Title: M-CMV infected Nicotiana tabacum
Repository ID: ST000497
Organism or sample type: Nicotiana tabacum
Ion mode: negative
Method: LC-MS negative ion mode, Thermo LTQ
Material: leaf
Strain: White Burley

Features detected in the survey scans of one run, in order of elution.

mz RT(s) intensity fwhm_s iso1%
258.3 128 6.7e2 4 -
317.3 128 6.8e2 4 -
401.1 129 1.4e3 1 -
272.1 129 1.3e3 2 -
471.1 129 1.3e3 2 -
288.2 129 9.4e2 3 -
263.1 129 9.3e2 5 -
369.3 129 1.9e3 2 -
231.1 129 1.6e3 3 -
277.2 129 1.1e3 3 -
279.8 129 1.0e3 4 -
349.3 129 9.4e2 3 -
486.2 129 9.0e2 3 -
532.4 129 8.3e2 2 -
451.1 129 7.3e2 2 -
292.1 130 2.9e3 3 28
201.2 130 2.6e3 5 -
529.3 130 2.5e3 2 -
248.2 130 2.2e3 4 -
307.9 130 2.1e3 2 -
331.3 130 1.5e3 5 -
622.8 130 1.3e3 3 -
872.7 130 1.1e3 4 -
298.0 130 1.0e3 3 -
472.1 130 7.7e2 4 -
253.4 130 6.7e3 2 -
664.5 130 6.2e3 2 42
414.4 130 2.9e3 2 -
623.5 130 2.5e3 2 -
456.3 130 2.2e3 2 -
856.8 130 2.2e3 2 64
244.1 130 1.5e3 2 -
271.2 130 1.4e3 3 -
262.2 130 1.3e3 4 -
895.4 130 1.3e3 2 38
859.6 130 1.3e3 3 -
331.0 130 1.2e3 2 -
937.4 130 1.2e3 2 -
860.6 130 1.1e3 2 -
646.7 130 1.0e3 2 -
